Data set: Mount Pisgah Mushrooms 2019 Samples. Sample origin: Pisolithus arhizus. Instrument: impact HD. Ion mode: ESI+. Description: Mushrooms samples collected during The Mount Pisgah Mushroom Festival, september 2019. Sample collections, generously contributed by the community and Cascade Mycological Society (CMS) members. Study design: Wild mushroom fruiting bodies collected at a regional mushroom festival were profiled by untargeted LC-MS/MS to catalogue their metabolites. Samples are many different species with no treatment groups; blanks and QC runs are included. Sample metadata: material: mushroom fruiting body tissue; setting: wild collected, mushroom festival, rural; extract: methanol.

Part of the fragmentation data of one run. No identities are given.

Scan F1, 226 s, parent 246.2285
246.2279	100
244.1899	2
229.2227	3
228.2164	26
202.1982	3
184.1876	3
154.0558	1
137.0378	1
121.0752	1
107.0619	1
106.0612	10
103.0626	1
102.0664	8
95.0574	1
88.0480	13
85.0742	2
70.0362	5

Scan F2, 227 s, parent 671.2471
671.2482	56
669.2509	7
637.0399	8
605.1006	11
604.0927	13
589.0662	8
471.1213	11
471.0526	11
470.0515	20
469.0502	11
454.1178	25
453.1161	100
426.1216	21
425.1203	99
299.0535	9
298.0490	21
140.0851	13
133.0012	7

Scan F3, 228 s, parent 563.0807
545.0652	7
514.0426	5
513.0439	6
505.0718	6
504.0580	7
503.0539	15
489.0738	6
487.0496	5
486.0541	22
485.0466	100
481.0158	8
457.0479	7
453.0420	5
429.0542	32
425.0193	9
374.0678	9
373.0650	28
229.1274	5

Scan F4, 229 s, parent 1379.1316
704.0634	5
703.0627	11
702.0568	32
701.0577	100
698.5497	5
684.0513	9
683.0430	23
680.0789	7
679.0692	11
665.0316	4
661.0610	6
657.0676	5
643.0486	5
615.0511	5

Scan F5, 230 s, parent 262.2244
262.2238	30
244.2133	7
215.2037	13
214.2009	100
194.0646	4
130.0419	6
127.0090	6
118.0629	4
88.0487	18

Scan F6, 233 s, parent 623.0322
623.0318	100
558.0146	26
541.0058	10
540.0040	87
477.9864	33
475.9908	19
457.9809	5
455.9832	19
415.9668	12
413.9722	11
393.9639	17
353.9486	5
351.9506	6
331.9445	11
289.9300	6

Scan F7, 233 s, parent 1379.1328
703.0626	13
702.0601	33
701.0571	100
698.5461	4
684.0439	9
683.0449	24
680.0743	5
679.0730	7
665.0278	4
661.0625	6
657.0648	5
643.0548	5
615.0574	5

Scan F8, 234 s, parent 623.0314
623.0316	100
558.0151	29
541.0068	10
540.0040	89
477.9846	32
475.9901	17
457.9794	5
455.9832	17
415.9676	11
413.9700	12
393.9642	16
351.9503	6
331.9435	9
290.9153	4
289.9306	4

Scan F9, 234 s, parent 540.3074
498.3156	8
497.3197	28
496.3159	100
480.3086	5
479.3076	29
478.3054	80
464.2838	5
463.2831	16
438.2483	18
437.2409	50
419.2322	11
295.2162	4
253.0877	5
226.0969	5
225.0898	19
143.0054	25
118.0600	5

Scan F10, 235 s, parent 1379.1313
704.1419	12
703.0602	8
702.0586	40
701.0561	100
698.0442	4
684.0453	8
683.0457	25
680.0798	9
679.0760	8
665.0295	4
661.0594	9
657.0673	7
643.0507	5
615.0550	7

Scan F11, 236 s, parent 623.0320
623.0318	100
559.0180	4
558.0144	29
541.0065	10
540.0042	84
478.9805	4
477.9861	34
475.9897	18
457.9792	6
455.9815	17
415.9667	11
413.9694	14
393.9630	18
353.9465	5
351.9515	6
333.9410	5
331.9432	10
289.9313	6

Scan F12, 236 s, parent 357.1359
179.0713	11
178.0673	100
150.0706	41
135.0446	8
120.0558	6
120.0205	42

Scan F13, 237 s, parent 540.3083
498.3153	9
497.3235	37
496.3180	100
480.3058	9
479.3100	29
478.3055	71
464.2877	12
463.2795	23
439.2559	5
438.2415	18
437.2406	62
419.2284	15
277.2047	5
253.0854	10
225.0911	17
166.0247	6
143.0044	22
118.0631	6

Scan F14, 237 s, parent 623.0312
623.0317	100
558.0153	28
541.0060	10
540.0037	83
478.9845	5
477.9846	29
475.9903	17
457.9781	6
455.9833	17
415.9655	11
413.9716	10
395.9599	4
393.9639	17
353.9447	5
351.9509	10
331.9435	9
289.9318	5

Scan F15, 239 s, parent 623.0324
623.0319	100
558.0140	29
541.0070	9
540.0035	87
478.9796	6
477.9847	29
475.9893	18
457.9788	5
455.9829	14
415.9658	10
413.9702	10
393.9635	15
353.9487	5
351.9487	8
331.9427	10
329.9488	5
289.9306	6
287.9345	4

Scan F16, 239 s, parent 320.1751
290.1629	15
289.1516	10
288.1466	37
271.1413	20
270.1368	100
260.1495	15
242.1375	24
234.1335	16
224.1283	7
216.1221	12
174.0731	8
160.0546	21
158.0401	21
144.0585	7
134.0378	13
132.0586	12
130.0418	15
118.0433	7

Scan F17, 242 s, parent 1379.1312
703.0602	8
702.0604	36
701.0560	100
684.0439	7
683.0445	27
680.0817	4
679.0666	7
665.0410	6
661.0613	8
657.0674	6
643.0464	4
615.0597	6

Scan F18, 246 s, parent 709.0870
671.0447	7
660.0411	6
659.0418	16
657.0648	10
644.0453	7
643.0475	19
642.0405	36
641.0336	100
616.0596	8
615.0568	11
587.0617	13
585.0448	19
559.0696	6
530.0618	7
529.0530	24
481.0156	7
293.2008	12
177.0715	7

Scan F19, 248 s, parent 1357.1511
681.0736	9
680.0767	38
679.0740	100
663.0692	8
662.0692	29
661.0601	86
645.0570	10
644.0531	31
643.0533	72
634.0753	8
633.0659	11
617.0671	7
616.0608	16
615.0562	70

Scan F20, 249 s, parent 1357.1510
681.0791	14
680.0767	36
679.0724	100
663.0696	7
662.0675	36
661.0652	79
645.0624	7
644.0536	27
643.0508	84
633.0681	12
617.0685	8
616.0603	25
615.0575	61
587.0607	8

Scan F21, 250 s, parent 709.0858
671.0479	9
660.0548	9
659.0485	19
657.0814	6
643.0438	16
642.0377	53
641.0362	100
631.0532	7
616.0651	7
615.0497	22
587.0575	8
586.0485	10
585.0412	26
530.0621	8
529.0542	23
293.2007	17
213.0221	11
177.0743	7

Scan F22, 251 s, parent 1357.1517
681.0847	10
680.0764	42
679.0732	100
663.0752	6
662.0663	28
661.0623	91
645.0593	8
644.0529	30
643.0516	79
633.0629	12
617.0665	10
616.0604	24
615.0567	65

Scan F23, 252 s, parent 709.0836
660.0554	11
659.0473	25
643.0458	17
642.0397	51
641.0363	100
616.0535	9
615.0583	14
613.0370	9
586.0449	8
585.0493	21
559.0618	7
529.0568	28
367.2397	8
341.1626	15
323.1521	10
293.1980	24
223.1167	9
177.0714	16

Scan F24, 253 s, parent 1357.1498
701.0540	6
681.0840	8
680.0771	33
679.0703	100
663.0656	9
662.0668	25
661.0604	77
645.0550	5
644.0551	36
643.0501	76
633.0673	17
617.0668	6
616.0613	29
615.0556	54
587.0632	5

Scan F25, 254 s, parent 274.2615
274.2615	100
257.2490	2
256.2490	21
244.1207	1
230.9435	1
230.2357	4
212.2221	2
199.0703	1
119.0589	1
111.0559	1
107.0592	1
106.0611	9
105.0462	1
102.0669	4
88.0489	10
70.0366	5

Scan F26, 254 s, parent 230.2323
230.2330	100
212.2214	35
209.0304	5
172.0931	14
157.0667	6
95.0585	5
81.9777	5

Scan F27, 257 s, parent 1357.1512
701.0508	5
681.0754	12
680.0773	44
679.0742	100
663.0731	13
662.0663	22
661.0620	80
645.0510	10
644.0551	35
643.0507	80
634.0829	8
633.0657	9
617.0652	7
616.0599	17
615.0571	66

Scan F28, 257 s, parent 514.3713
497.3615	20
496.3605	66
478.3492	9
293.2018	8
237.1369	10
236.1338	100

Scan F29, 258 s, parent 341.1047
310.1334	8
293.1975	8
278.1054	4
247.1867	6
236.0916	4
219.0858	5
160.9991	4
135.0429	13
134.0376	100
120.0205	13
106.0410	8
91.0280	7

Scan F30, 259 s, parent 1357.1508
682.0808	4
681.0834	10
680.0756	31
679.0730	100
664.0807	4
663.0699	6
662.0648	26
661.0629	66
645.0556	5
644.0529	30
643.0522	59
634.0640	5
633.0661	10
617.0654	7
616.0559	18
615.0554	52
587.0643	5

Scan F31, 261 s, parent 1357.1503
701.0554	5
681.0804	10
680.0770	32
679.0737	100
663.0621	4
662.0637	27
661.0623	72
644.0513	28
643.0529	71
634.0638	5
633.0681	7
617.0667	6
616.0604	10
615.0550	58
587.0624	7
335.2107	5

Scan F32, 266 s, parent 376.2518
376.2516	100
358.2398	2
303.1767	4
302.1755	35
294.1749	2
293.1774	12
292.1910	22
276.1622	2
275.1620	10
274.1741	1
218.1138	8
210.1026	2
209.1119	14
208.1276	3
126.0319	2
125.0480	3

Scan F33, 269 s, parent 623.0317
623.0309	100
558.0150	23
541.0046	9
540.0038	81
477.9851	32
475.9907	18
457.9833	6
455.9840	19
415.9688	9
413.9704	12
393.9637	18
353.9467	5
351.9503	7
349.9583	4
331.9448	9
291.9279	4
289.9314	6
269.9232	5

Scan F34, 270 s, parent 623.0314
623.0309	100
558.0144	25
541.0043	11
540.0037	88
477.9860	34
475.9891	19
457.9794	4
455.9829	16
415.9662	10
413.9704	13
393.9629	19
353.9480	5
351.9507	7
331.9446	7
329.9498	5
290.9185	5
289.9318	4
125.9670	4

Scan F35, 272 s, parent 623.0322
623.0328	100
558.0151	24
541.0058	10
540.0035	74
478.9842	5
477.9854	30
475.9902	20
457.9795	6
455.9850	16
415.9659	8
413.9707	10
393.9636	12
351.9512	5
331.9461	7

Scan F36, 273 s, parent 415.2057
135.0576	17
120.0650	11
119.0618	100
107.0607	12
91.0279	5

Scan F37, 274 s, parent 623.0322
623.0312	100
558.0135	25
541.0104	8
540.0040	77
477.9854	31
475.9909	16
457.9784	6
455.9817	11
415.9656	10
413.9713	11
393.9636	12
353.9497	4
351.9515	5
331.9438	8
289.9302	4

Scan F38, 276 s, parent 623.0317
623.0305	100
558.0155	22
541.0115	8
540.0033	67
478.9861	3
477.9868	23
475.9886	15
457.9792	5
455.9838	10
415.9671	9
413.9721	7
393.9629	14
351.9545	4
331.9436	5
289.9330	4
283.0067	4
269.9240	3

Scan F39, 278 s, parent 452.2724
326.2637	5
313.2534	4
312.2499	23
311.2468	100
280.2534	9
237.2064	6
137.1111	5
136.1003	5
135.0932	10
121.0783	7
109.0762	4
97.0733	5
95.0595	8
93.0433	7
83.0575	5

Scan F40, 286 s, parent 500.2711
500.2727	12
474.1952	6
473.1925	18
458.2283	11
457.2271	42
455.1824	4
359.2459	12
338.2686	21
337.2643	100
194.9852	5
163.9883	37
120.9422	34
95.0592	4

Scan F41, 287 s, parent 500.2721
500.2751	10
498.2777	6
497.2802	7
458.2344	18
457.2263	27
359.2511	6
338.2692	19
337.2644	100
265.1286	10
259.1600	6
194.9851	10
189.1107	6
175.1323	7
163.9872	29
135.0924	7
121.0780	10
120.9424	41
107.0600	10

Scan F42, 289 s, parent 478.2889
338.2675	24
337.2641	100
306.2684	14
95.0592	6

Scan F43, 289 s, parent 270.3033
270.3015	100
187.2081	8
186.2038	20
158.1685	7
109.0813	4

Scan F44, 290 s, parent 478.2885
339.2728	4
338.2671	23
337.2641	100
307.2714	5
306.2683	18
263.2230	5
123.0939	5
109.0764	6
95.0591	7

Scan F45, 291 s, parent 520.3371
520.3356	14
185.0578	6
184.0547	100
124.9765	7
104.0816	20

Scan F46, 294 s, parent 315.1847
315.1828	13
282.0772	8
227.1255	8
226.1174	5
213.1111	12
209.1144	10
199.0948	26
188.0964	18
187.0932	100
173.0768	7
171.0617	11
157.0440	8
149.0752	7
147.0612	6
143.0632	5
131.0622	9
129.0482	6
121.0774	6

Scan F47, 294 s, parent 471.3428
454.3477	8
237.1378	6
236.1347	100

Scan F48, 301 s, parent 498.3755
498.3750	49
480.3636	12
237.1373	11
236.1342	100

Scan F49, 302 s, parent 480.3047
341.1966	4
340.2840	20
339.2795	100
337.2614	7
308.2864	8
265.2376	5
247.2262	9
149.1134	5
142.9261	4
135.0943	7
121.0772	5
109.0770	10
83.0583	6
67.0244	5

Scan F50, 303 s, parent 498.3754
498.3750	35
480.3638	8
237.1376	12
236.1341	100

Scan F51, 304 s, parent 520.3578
520.3580	7
483.3116	4
434.2916	11
433.2871	41
417.2953	4
335.1810	5
185.0584	4
184.0558	100
86.0692	5

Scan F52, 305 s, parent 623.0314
623.0321	100
558.0171	25
541.0074	7
540.0036	85
477.9855	34
475.9887	18
457.9807	5
455.9823	15
415.9660	9
413.9736	10
395.9610	5
393.9648	15
353.9459	4
351.9520	5
331.9439	8
289.9305	5

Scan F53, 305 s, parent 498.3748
498.3760	52
481.3652	5
480.3611	11
237.1372	11
236.1342	100

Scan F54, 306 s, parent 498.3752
498.3743	68
481.3694	5
480.3652	14
237.1386	10
236.1343	100
144.0798	5

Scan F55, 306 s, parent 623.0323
623.0323	100
558.0141	25
541.0047	9
540.0040	80
477.9851	34
475.9909	20
457.9790	5
455.9836	16
415.9671	8
413.9702	12
393.9626	16
353.9447	5
351.9524	5
331.9438	8
289.9306	5

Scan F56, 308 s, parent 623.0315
623.0323	100
559.0150	4
558.0157	24
541.0097	6
540.0051	84
477.9850	29
475.9885	19
455.9809	17
415.9638	12
413.9688	12
393.9633	17
352.9362	4
351.9525	7
331.9440	11
329.9513	4
291.9267	4
289.9308	4
287.9367	4

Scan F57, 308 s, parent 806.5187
806.5193	100
512.2707	6
511.2558	5
509.3290	6
317.1976	24
235.1114	4
104.0857	4

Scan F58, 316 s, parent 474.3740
474.3764	80
457.3645	6
456.3644	16
237.1385	12
236.1340	100
144.0801	7

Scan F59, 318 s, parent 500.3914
500.3906	48
482.3797	12
237.1365	11
236.1344	100

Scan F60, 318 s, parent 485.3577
485.3556	14
483.3063	29
325.2068	5
297.2114	6
250.1374	23
249.1339	100
203.1239	6
175.1294	11
163.0896	7
161.1138	8
159.0975	10
157.0777	5
149.1089	9
145.0805	8
135.0588	9
133.0770	7
123.0554	6
121.0787	10

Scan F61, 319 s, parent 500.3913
500.3914	32
482.3827	11
237.1388	13
236.1345	100

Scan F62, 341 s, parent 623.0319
623.0318	100
559.0173	5
558.0165	30
541.0090	13
540.0042	85
477.9860	33
475.9887	16
457.9792	5
455.9847	18
415.9646	13
413.9722	13
393.9620	15
373.9568	6
353.9460	5
351.9536	7
331.9449	12
290.9144	4
289.9286	8

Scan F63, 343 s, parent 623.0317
623.0312	100
558.0140	20
541.0037	7
540.0029	79
477.9849	36
475.9902	15
455.9832	13
415.9640	13
413.9705	15
393.9642	17
353.9496	4
351.9523	8
333.9367	4
331.9434	9
289.9322	4

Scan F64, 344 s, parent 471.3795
471.3789	20
329.2401	5
311.2269	9
236.1577	16
235.1543	100
190.1487	5
189.1458	31
161.1121	8
147.0963	11
133.0789	12
119.0620	6

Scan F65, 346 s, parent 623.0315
623.0317	100
559.0232	4
558.0159	29
541.0063	8
540.0031	76
477.9847	31
475.9922	19
457.9821	5
455.9843	16
415.9671	11
413.9706	12
393.9641	17
353.9458	4
351.9528	8
331.9440	11
289.9322	4

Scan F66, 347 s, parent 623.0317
623.0313	100
558.0159	24
541.0059	6
540.0038	72
477.9862	24
475.9888	17
457.9814	5
455.9848	14
415.9670	10
413.9721	13
395.9607	4
393.9639	17
351.9506	9
331.9451	7
289.9283	4

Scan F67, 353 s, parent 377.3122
377.3109	67
253.1785	7
252.1714	4
237.1472	5
197.1172	6
183.0987	4
171.0967	9
160.1003	9
159.0969	49
158.0848	10
157.0805	100
155.0643	4
149.1111	11
142.0553	8
107.0603	7

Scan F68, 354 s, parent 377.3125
377.3135	77
375.2909	6
251.1640	18
250.1583	7
249.1487	11
225.1489	6
210.1245	5
209.1153	8
199.1283	8
195.0969	6
171.0968	7
160.0997	11
159.0959	65
158.0842	14
157.0807	100
149.1099	7
142.0558	12
105.0454	7

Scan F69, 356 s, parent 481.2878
481.2883	100
373.2288	2
356.2186	11
355.2150	45

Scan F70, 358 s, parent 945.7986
482.2918	19
481.2892	39
455.3829	25
437.3726	29
353.2758	15
344.2958	33
343.2903	100
325.2795	31
314.2469	18
313.2426	52
207.1555	20
205.1405	14
189.1469	29
149.1102	21
137.1107	18
135.0932	17
123.0930	14
109.0744	15

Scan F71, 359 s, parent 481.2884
481.2880	100
357.2133	5
356.2206	14
355.2148	49
337.2661	3
124.9157	4
81.0423	3

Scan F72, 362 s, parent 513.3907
513.3904	100
453.3705	16
369.2773	7
330.2446	13
329.2369	43
311.2273	8
283.2498	8
261.1710	13
243.1608	27
229.1428	15
225.1473	9
201.1482	12
189.1099	26
175.0920	10
149.0749	12
121.0776	7
121.0397	14
119.0588	8

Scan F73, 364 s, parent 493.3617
493.3588	100
491.3095	6
451.3218	6
325.2771	5
185.1116	6
133.0789	6
119.0640	5

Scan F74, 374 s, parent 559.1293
559.1293	100
437.3382	5
373.0948	7
357.0622	7
356.0653	6
355.0589	9
313.2064	7
302.0490	6
301.2007	23
301.0452	7
227.0277	10
224.0501	7
189.1542	5
